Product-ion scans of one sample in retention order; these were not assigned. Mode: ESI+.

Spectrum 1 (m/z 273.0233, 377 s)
(155.016,7%)
(165.000,7%)
(179.016,9%)
(179.993,12%)
(189.054,48%)
(190.059,5%)
(203.020,9%)
(207.010,5%)
(207.987,12%)
(208.018,8%)
(208.996,13%)
(211.011,21%)
(213.003,5%)
(221.026,17%)
(222.034,21%)
(223.011,53%)
(240.968,15%)
(255.014,100%)
(255.991,53%)
(256.015,19%)
(257.011,8%)
(273.025,18%)

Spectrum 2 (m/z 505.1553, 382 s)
(123.066,8%)
(181.031,6%)
(181.085,5%)
(215.018,10%)
(245.103,4%)
(291.145,100%)
(292.147,17%)
(503.139,5%)
(505.155,10%)

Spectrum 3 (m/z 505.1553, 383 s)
(123.067,12%)
(181.032,9%)
(181.086,4%)
(215.020,12%)
(230.116,3%)
(245.103,4%)
(261.098,6%)
(275.113,4%)
(291.145,100%)
(292.148,12%)
(503.141,5%)
(505.157,12%)

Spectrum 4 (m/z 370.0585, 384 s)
(110.060,76%)
(111.063,7%)
(123.025,5%)
(124.034,3%)
(130.065,5%)
(151.020,4%)
(171.030,8%)
(184.001,5%)
(199.024,64%)
(200.028,6%)
(211.996,41%)
(213.003,14%)
(227.019,32%)
(228.022,4%)
(230.961,4%)
(245.983,31%)
(247.982,4%)
(261.007,100%)
(262.009,13%)
(263.003,9%)

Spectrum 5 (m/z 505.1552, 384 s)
(123.066,9%)
(181.031,9%)
(181.086,3%)
(215.019,15%)
(230.118,4%)
(245.104,4%)
(261.098,4%)
(275.115,4%)
(291.145,100%)
(292.147,16%)
(503.141,6%)
(505.154,8%)

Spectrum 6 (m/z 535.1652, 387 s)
(123.066,10%)
(183.047,45%)
(184.050,3%)
(198.032,3%)
(211.044,6%)
(230.005,4%)
(245.030,47%)
(246.033,5%)
(291.144,100%)
(292.149,13%)
(535.167,13%)

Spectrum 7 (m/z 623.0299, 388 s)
(125.992,15%)
(269.935,12%)
(291.935,13%)
(331.955,25%)
(351.961,14%)
(393.971,37%)
(413.978,22%)
(455.989,21%)
(475.992,26%)
(477.990,35%)
(540.007,63%)
(558.019,27%)
(623.032,100%)

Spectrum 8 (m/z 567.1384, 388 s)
(123.065,5%)
(243.968,33%)
(244.971,6%)
(258.992,5%)
(261.978,4%)
(277.002,52%)
(278.003,7%)
(279.000,6%)
(291.145,100%)
(292.147,12%)
(295.983,4%)
(567.140,56%)

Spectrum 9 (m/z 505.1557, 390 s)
(123.066,10%)
(167.016,2%)
(181.032,9%)
(215.019,12%)
(230.116,3%)
(245.104,3%)
(261.098,5%)
(275.114,3%)
(291.145,100%)
(292.148,15%)
(505.156,7%)

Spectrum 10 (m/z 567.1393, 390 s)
(123.066,8%)
(243.968,34%)
(244.973,4%)
(245.964,5%)
(258.995,10%)
(259.998,3%)
(261.979,4%)
(277.002,52%)
(278.003,7%)
(278.997,5%)
(291.145,100%)
(292.148,16%)
(295.145,4%)
(295.985,7%)
(565.127,4%)
(567.141,59%)

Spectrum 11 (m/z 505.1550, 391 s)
(123.066,10%)
(139.021,2%)
(167.016,3%)
(181.031,9%)
(215.019,13%)
(230.116,3%)
(245.103,3%)
(258.110,2%)
(261.098,5%)
(275.113,4%)
(291.145,100%)
(292.148,16%)
(505.157,5%)

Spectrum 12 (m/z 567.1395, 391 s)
(120.080,4%)
(123.066,5%)
(210.988,2%)
(225.002,2%)
(243.968,33%)
(244.974,4%)
(245.965,3%)
(258.992,7%)
(259.997,3%)
(261.978,5%)
(277.002,48%)
(278.004,8%)
(278.998,5%)
(291.145,100%)
(292.148,12%)
(295.144,7%)
(295.985,8%)
(565.125,3%)
(567.142,55%)

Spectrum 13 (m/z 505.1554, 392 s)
(123.066,11%)
(139.021,2%)
(167.016,3%)
(181.031,9%)
(182.038,2%)
(215.019,13%)
(230.116,3%)
(245.103,4%)
(261.098,5%)
(275.114,3%)
(291.145,100%)
(292.148,14%)
(505.156,6%)

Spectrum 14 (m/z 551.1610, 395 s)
(123.067,6%)
(167.015,5%)
(168.022,4%)
(227.991,28%)
(228.998,6%)
(243.013,6%)
(246.001,16%)
(261.025,89%)
(262.027,10%)
(263.020,6%)
(291.145,100%)
(292.148,17%)
(531.115,6%)
(549.133,15%)
(551.161,73%)

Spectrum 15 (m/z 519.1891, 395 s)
(123.066,8%)
(155.052,6%)
(183.047,21%)
(201.056,9%)
(214.029,13%)
(229.052,71%)
(230.055,9%)
(291.144,100%)
(292.148,16%)
(519.188,21%)

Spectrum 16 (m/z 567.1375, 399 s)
(123.066,6%)
(167.016,2%)
(201.004,3%)
(210.988,2%)
(211.995,2%)
(213.003,3%)
(214.982,2%)
(228.999,2%)
(230.006,3%)
(243.967,34%)
(244.972,5%)
(245.964,3%)
(258.991,8%)
(259.997,2%)
(261.098,2%)
(261.978,5%)
(277.001,49%)
(278.004,6%)
(278.999,5%)
(291.145,100%)
(292.148,15%)
(567.139,45%)

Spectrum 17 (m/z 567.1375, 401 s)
(123.066,5%)
(210.988,3%)
(211.995,2%)
(213.003,4%)
(214.011,2%)
(225.003,2%)
(243.968,40%)
(244.972,6%)
(245.964,4%)
(258.991,8%)
(259.997,2%)
(261.978,5%)
(277.002,59%)
(278.005,7%)
(278.998,6%)
(291.145,100%)
(292.148,16%)
(567.140,44%)

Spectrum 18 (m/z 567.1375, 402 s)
(123.066,5%)
(210.988,3%)
(211.995,2%)
(213.003,3%)
(214.010,2%)
(243.968,41%)
(244.972,6%)
(245.964,4%)
(258.991,9%)
(259.997,3%)
(261.978,6%)
(277.002,62%)
(278.005,8%)
(278.998,6%)
(291.145,100%)
(292.148,15%)
(567.140,44%)

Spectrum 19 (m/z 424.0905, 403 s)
(164.093,100%)
(165.096,8%)
(199.024,12%)
(211.996,7%)
(227.020,6%)
(261.006,14%)

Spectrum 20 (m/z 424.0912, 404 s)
(164.093,100%)
(165.094,5%)
(199.024,11%)
(211.997,5%)
(227.020,8%)
(245.984,5%)
(261.006,17%)

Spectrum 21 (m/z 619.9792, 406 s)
(282.989,100%)
(283.993,16%)
(331.954,16%)
(346.987,77%)
(351.957,15%)
(393.969,27%)
(413.975,24%)
(455.988,20%)
(475.993,17%)
(477.988,29%)
(540.006,73%)
(558.016,20%)

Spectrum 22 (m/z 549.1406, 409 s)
(199.025,8%)
(211.996,5%)
(227.020,9%)
(243.986,7%)
(259.008,8%)
(261.007,14%)
(274.003,28%)
(275.004,6%)
(275.999,6%)
(291.145,34%)
(359.135,5%)
(399.111,5%)
(441.119,11%)
(442.130,5%)
(469.099,6%)
(473.084,6%)
(475.110,5%)
(489.125,10%)
(501.073,12%)
(501.142,5%)
(531.120,13%)
(549.143,100%)

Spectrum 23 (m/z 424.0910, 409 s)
(164.093,100%)
(165.095,9%)
(199.024,10%)
(211.995,8%)
(227.019,7%)
(245.982,4%)
(261.007,18%)
(262.009,2%)
(424.092,5%)

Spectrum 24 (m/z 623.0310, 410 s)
(331.954,29%)
(393.971,41%)
(413.972,15%)
(415.974,17%)
(455.985,24%)
(475.993,27%)
(477.990,28%)
(540.006,72%)
(558.016,26%)
(623.031,100%)

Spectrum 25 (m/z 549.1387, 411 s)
(199.025,10%)
(211.997,4%)
(227.019,9%)
(243.986,4%)
(245.983,4%)
(259.009,4%)
(261.007,14%)
(274.002,11%)
(275.998,3%)
(291.145,34%)
(359.136,3%)
(441.114,8%)
(469.101,8%)
(473.081,5%)
(489.124,6%)
(501.071,14%)
(501.142,3%)
(502.076,4%)
(531.119,16%)
(532.123,5%)
(533.114,3%)
(549.140,100%)

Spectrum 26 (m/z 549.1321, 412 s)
(123.066,7%)
(181.087,5%)
(199.025,24%)
(211.996,10%)
(227.019,20%)
(243.985,4%)
(245.984,9%)
(261.006,31%)
(274.003,5%)
(291.145,81%)
(292.148,6%)
(441.113,7%)
(469.098,9%)
(470.098,5%)
(473.078,8%)
(489.128,5%)
(501.072,19%)
(502.077,4%)
(531.119,21%)
(532.120,7%)
(533.113,3%)
(549.134,100%)

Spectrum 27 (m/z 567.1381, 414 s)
(243.967,37%)
(244.972,5%)
(245.963,5%)
(258.991,6%)
(261.977,4%)
(277.002,52%)
(278.004,7%)
(278.999,7%)
(291.145,100%)
(292.147,12%)
(565.128,6%)
(567.139,55%)

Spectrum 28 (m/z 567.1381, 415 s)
(123.066,5%)
(243.968,39%)
(277.002,56%)
(278.006,9%)
(291.145,100%)
(292.147,14%)
(565.123,7%)
(567.140,48%)

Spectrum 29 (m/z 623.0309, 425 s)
(269.937,14%)
(331.954,19%)
(393.973,29%)
(413.978,23%)
(415.972,14%)
(455.989,20%)
(475.991,27%)
(477.989,29%)
(540.005,70%)
(558.014,20%)
(623.033,100%)

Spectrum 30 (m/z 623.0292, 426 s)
(289.942,15%)
(331.954,26%)
(351.959,16%)
(393.970,37%)
(413.977,21%)
(415.974,18%)
(455.987,28%)
(457.981,14%)
(475.992,24%)
(477.988,36%)
(540.007,63%)
(558.020,27%)
(623.033,100%)

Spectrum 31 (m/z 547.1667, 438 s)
(123.066,5%)
(181.086,64%)
(199.024,32%)
(211.996,14%)
(227.019,29%)
(232.096,10%)
(245.984,12%)
(261.006,42%)
(284.051,6%)
(291.145,100%)
(299.061,8%)
(347.063,24%)
(348.064,6%)
(363.040,21%)
(427.142,4%)
(441.159,5%)
(459.115,8%)
(473.131,13%)
(474.139,22%)
(515.142,5%)
(521.135,5%)
(547.166,36%)

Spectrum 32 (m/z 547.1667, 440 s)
(123.067,7%)
(181.085,100%)
(182.089,7%)
(199.024,27%)
(211.995,12%)
(227.019,27%)
(232.097,14%)
(245.983,8%)
(261.007,42%)
(284.051,13%)
(291.145,97%)
(299.060,11%)
(347.063,37%)
(348.065,7%)
(363.040,23%)
(441.160,6%)
(459.116,9%)
(473.131,16%)
(474.140,21%)
(515.142,6%)
(521.134,7%)
(547.168,62%)

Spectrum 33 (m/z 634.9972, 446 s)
(328.994,100%)
(329.996,14%)
(330.992,11%)
(347.007,3%)

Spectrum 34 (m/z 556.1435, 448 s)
(123.066,12%)
(199.024,11%)
(200.027,8%)
(201.020,32%)
(202.024,11%)
(213.993,13%)
(214.998,8%)
(216.006,6%)
(227.020,8%)
(228.022,7%)
(229.016,18%)
(230.019,10%)
(247.980,10%)
(248.981,7%)
(263.003,39%)
(264.006,31%)
(265.001,17%)
(291.145,100%)
(292.148,95%)
(293.150,21%)
(554.144,41%)
(556.141,8%)

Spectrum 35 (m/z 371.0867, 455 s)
(146.060,8%)
(171.030,6%)
(178.031,10%)
(184.001,8%)
(192.048,21%)
(193.055,23%)
(199.024,9%)
(211.996,6%)
(223.012,5%)
(238.035,10%)
(240.051,24%)
(261.007,18%)
(262.009,4%)
(323.084,14%)
(356.066,6%)
(371.087,100%)

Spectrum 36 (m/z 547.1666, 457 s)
(123.067,9%)
(181.086,41%)
(199.024,30%)
(211.995,11%)
(214.011,4%)
(227.020,23%)
(232.097,6%)
(245.984,11%)
(261.007,40%)
(291.145,100%)
(299.060,5%)
(347.064,19%)
(363.040,17%)
(427.144,4%)
(455.136,6%)
(459.117,5%)
(473.134,8%)
(474.141,9%)
(487.110,5%)
(531.120,5%)
(547.166,31%)

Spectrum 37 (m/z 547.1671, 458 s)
(123.067,9%)
(181.086,43%)
(199.025,30%)
(211.996,18%)
(227.020,25%)
(232.096,11%)
(245.983,12%)
(261.008,38%)
(291.145,100%)
(347.063,30%)
(363.040,13%)
(441.107,10%)
(455.137,18%)
(459.117,13%)
(469.100,9%)
(473.078,14%)
(473.129,10%)
(474.138,12%)
(487.109,16%)
(501.071,25%)
(531.119,16%)
(547.167,41%)

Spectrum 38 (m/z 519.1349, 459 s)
(123.066,30%)
(146.993,3%)
(180.996,21%)
(181.086,10%)
(199.005,11%)
(201.004,86%)
(202.006,7%)
(228.999,8%)
(230.115,5%)
(245.102,5%)
(261.099,6%)
(275.114,6%)
(291.145,100%)
(292.147,12%)
(317.053,5%)
(517.153,4%)
(519.135,78%)

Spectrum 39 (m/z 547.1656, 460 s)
(181.085,35%)
(196.971,15%)
(199.024,30%)
(211.995,15%)
(227.019,27%)
(261.007,45%)
(291.145,100%)
(341.124,15%)
(359.135,22%)
(363.041,15%)
(427.143,29%)
(441.109,27%)
(455.137,36%)
(459.116,25%)
(469.098,38%)
(473.077,32%)
(473.131,16%)
(474.139,17%)
(487.108,44%)
(501.072,83%)
(531.119,50%)
(547.166,23%)

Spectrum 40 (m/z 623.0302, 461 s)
(289.942,17%)
(331.953,24%)
(351.958,16%)
(393.968,25%)
(413.977,25%)
(415.973,17%)
(455.990,20%)
(475.992,22%)
(477.992,42%)
(540.007,71%)
(558.018,31%)
(623.030,100%)

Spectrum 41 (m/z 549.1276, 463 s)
(181.086,4%)
(199.024,15%)
(211.996,7%)
(227.019,14%)
(245.984,6%)
(261.007,20%)
(291.145,47%)
(341.124,5%)
(359.135,5%)
(427.142,8%)
(441.105,6%)
(455.137,8%)
(459.116,5%)
(469.101,9%)
(470.099,4%)
(473.078,7%)
(487.110,10%)
(488.110,3%)
(501.073,16%)
(502.075,4%)
(531.119,11%)
(549.129,100%)

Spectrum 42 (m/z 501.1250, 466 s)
(426.135,5%)
(439.105,5%)
(443.085,5%)
(454.131,11%)
(471.078,31%)
(472.082,8%)
(485.096,5%)
(501.125,100%)

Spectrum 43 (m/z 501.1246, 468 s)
(393.157,6%)
(440.097,4%)
(443.085,5%)
(454.133,9%)
(455.086,3%)
(455.131,4%)
(471.079,28%)
(472.083,6%)
(485.094,5%)
(486.100,4%)
(501.125,100%)

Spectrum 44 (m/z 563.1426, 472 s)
(181.085,89%)
(182.088,9%)
(232.097,10%)
(300.029,15%)
(332.993,4%)
(363.040,66%)
(364.042,13%)
(365.037,8%)
(531.119,9%)
(563.144,100%)

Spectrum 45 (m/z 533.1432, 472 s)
(181.086,10%)
(184.972,14%)
(199.996,25%)
(215.019,88%)
(216.022,11%)
(227.019,5%)
(227.991,26%)
(261.007,6%)
(503.090,13%)
(533.144,100%)

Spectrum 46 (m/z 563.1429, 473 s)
(181.086,100%)
(182.089,10%)
(201.077,3%)
(232.096,17%)
(300.029,16%)
(301.032,2%)
(315.036,3%)
(332.992,4%)
(348.015,2%)
(363.040,71%)
(364.043,15%)
(365.037,9%)
(531.119,9%)
(532.121,3%)
(563.145,70%)

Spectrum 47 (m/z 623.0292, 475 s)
(125.992,20%)
(331.953,27%)
(393.971,34%)
(413.977,28%)
(455.986,24%)
(475.994,34%)
(477.989,36%)
(540.005,75%)
(623.033,100%)

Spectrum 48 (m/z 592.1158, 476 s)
(123.066,6%)
(181.085,4%)
(224.018,2%)
(235.011,5%)
(239.997,2%)
(252.968,5%)
(254.983,4%)
(267.991,30%)
(268.995,5%)
(269.989,3%)
(286.956,100%)
(287.958,12%)
(288.952,13%)
(289.979,3%)
(291.145,51%)
(292.147,7%)
(301.979,24%)
(302.981,3%)
(303.144,10%)
(303.976,3%)
(315.145,11%)
(592.117,83%)

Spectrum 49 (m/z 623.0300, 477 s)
(125.992,26%)
(331.952,27%)
(393.971,41%)
(395.966,17%)
(413.977,25%)
(415.974,23%)
(455.989,24%)
(475.992,33%)
(477.989,46%)
(540.007,81%)
(558.019,28%)
(623.032,100%)

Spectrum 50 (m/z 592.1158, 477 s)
(123.066,6%)
(181.086,3%)
(224.020,3%)
(235.012,6%)
(239.998,2%)
(252.968,5%)
(253.975,2%)
(254.983,5%)
(255.990,2%)
(267.992,27%)
(268.995,4%)
(286.956,100%)
(287.958,13%)
(288.952,13%)
(291.145,49%)
(292.148,8%)
(301.980,23%)
(302.983,3%)
(303.145,11%)
(303.977,3%)
(315.145,12%)
(592.117,63%)

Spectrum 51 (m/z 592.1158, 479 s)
(123.066,6%)
(181.086,2%)
(224.020,2%)
(235.011,6%)
(239.997,3%)
(252.968,5%)
(253.975,2%)
(254.983,5%)
(267.992,29%)
(268.995,4%)
(269.988,2%)
(286.955,100%)
(287.958,12%)
(288.952,12%)
(291.145,50%)
(292.148,6%)
(301.979,22%)
(302.983,4%)
(303.145,11%)
(303.975,3%)
(315.145,10%)
(592.116,61%)

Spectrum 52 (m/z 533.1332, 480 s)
(439.125,4%)
(451.144,2%)
(457.081,7%)
(458.087,2%)
(469.100,1%)
(471.098,2%)
(472.107,2%)
(473.079,2%)
(475.089,2%)
(485.131,12%)
(486.133,3%)
(487.091,2%)
(489.108,2%)
(499.093,3%)
(500.099,1%)
(503.087,24%)
(504.089,6%)
(505.084,3%)
(517.103,8%)
(518.108,4%)
(519.107,2%)
(533.134,100%)

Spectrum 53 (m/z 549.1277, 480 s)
(199.023,6%)
(203.001,4%)
(211.996,3%)
(227.019,5%)
(230.996,19%)
(245.983,3%)
(261.006,8%)
(291.145,17%)
(359.135,4%)
(413.126,3%)
(427.141,3%)
(441.105,5%)
(455.136,4%)
(469.099,6%)
(470.099,3%)
(473.076,6%)
(487.107,5%)
(501.070,13%)
(502.076,4%)
(531.117,9%)
(547.113,4%)
(549.127,100%)

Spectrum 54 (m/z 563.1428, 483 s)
(181.085,90%)
(182.089,8%)
(201.078,2%)
(232.096,14%)
(233.100,2%)
(300.029,16%)
(301.031,2%)
(302.026,2%)
(315.036,3%)
(332.992,4%)
(348.017,4%)
(363.039,81%)
(364.042,15%)
(365.037,8%)
(517.104,2%)
(531.118,10%)
(532.121,3%)
(533.105,3%)
(563.144,100%)

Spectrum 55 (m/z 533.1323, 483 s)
(439.126,5%)
(440.131,1%)
(457.082,8%)
(458.085,2%)
(459.080,1%)
(469.099,1%)
(471.103,1%)
(472.106,2%)
(473.079,1%)
(475.093,3%)
(485.131,14%)
(486.132,3%)
(487.095,1%)
(489.109,1%)
(499.093,2%)
(503.087,27%)
(504.092,6%)
(505.085,3%)
(517.103,7%)
(518.108,4%)
(519.102,2%)
(533.134,100%)

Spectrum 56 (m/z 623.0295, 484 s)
(125.991,26%)
(289.942,18%)
(331.954,39%)
(351.959,18%)
(393.969,48%)
(413.975,19%)
(415.973,20%)
(455.988,29%)
(475.993,26%)
(477.990,37%)
(540.008,80%)
(558.017,25%)
(623.032,100%)

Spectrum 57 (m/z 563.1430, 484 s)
(181.085,79%)
(182.089,8%)
(201.078,3%)
(232.096,16%)
(233.100,2%)
(300.029,17%)
(301.031,3%)
(315.037,4%)
(332.993,5%)
(348.017,4%)
(363.040,89%)
(364.043,19%)
(365.037,11%)
(501.073,3%)
(503.087,2%)
(517.103,3%)
(531.119,15%)
(532.122,4%)
(533.106,5%)
(563.145,100%)

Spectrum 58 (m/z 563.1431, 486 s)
(181.086,58%)
(182.089,7%)
(201.078,2%)
(232.097,12%)
(233.100,2%)
(300.029,13%)
(301.031,2%)
(302.026,2%)
(315.037,3%)
(332.993,4%)
(348.017,3%)
(363.040,68%)
(364.043,15%)
(365.037,9%)
(501.072,2%)
(503.088,2%)
(517.103,3%)
(531.119,14%)
(532.122,4%)
(533.105,4%)
(563.145,100%)

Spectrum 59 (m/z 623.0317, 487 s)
(289.943,18%)
(331.953,20%)
(393.972,51%)
(413.980,26%)
(415.969,17%)
(455.987,31%)
(475.993,26%)
(477.988,41%)
(540.007,73%)
(558.018,26%)
(623.033,100%)

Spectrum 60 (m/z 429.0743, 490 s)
(81.070,4%)
(123.116,4%)
(169.076,100%)
(170.078,11%)
(171.028,4%)
(199.025,36%)
(200.028,4%)
(211.996,21%)
(213.002,8%)
(227.020,24%)
(245.984,13%)
(261.006,53%)
(262.010,7%)
(263.004,5%)
(427.280,28%)
(429.075,25%)

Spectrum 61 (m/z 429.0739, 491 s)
(81.069,2%)
(123.026,3%)
(123.116,6%)
(169.076,100%)
(170.079,10%)
(171.031,4%)
(199.024,38%)
(200.028,4%)
(211.996,23%)
(213.002,6%)
(214.010,5%)
(227.019,21%)
(228.021,4%)
(245.983,16%)
(261.007,59%)
(262.010,8%)
(263.004,4%)
(427.280,18%)
(429.076,24%)

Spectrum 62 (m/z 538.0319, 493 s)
(199.024,38%)
(211.996,14%)
(213.001,5%)
(227.020,28%)
(245.984,10%)
(261.007,100%)
(262.010,11%)
(263.003,10%)
(278.034,6%)
(538.032,20%)

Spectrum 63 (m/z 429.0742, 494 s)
(123.026,3%)
(169.076,100%)
(170.079,10%)
(171.029,5%)
(199.024,37%)
(200.028,4%)
(211.996,21%)
(213.003,8%)
(214.011,4%)
(227.019,22%)
(228.022,4%)
(245.983,14%)
(261.007,59%)
(262.010,6%)
(263.003,5%)
(427.280,4%)
(429.076,24%)

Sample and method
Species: Burkholderia
Instrument: impact
Preparation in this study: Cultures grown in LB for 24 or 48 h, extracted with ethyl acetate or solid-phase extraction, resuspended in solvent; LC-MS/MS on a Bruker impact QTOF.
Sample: strain: Burkholderia cenocepacia J2315; medium: LB; time: 48 h; extract: ethyl acetate
Data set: Burkholderia trimethoprim LB
Repository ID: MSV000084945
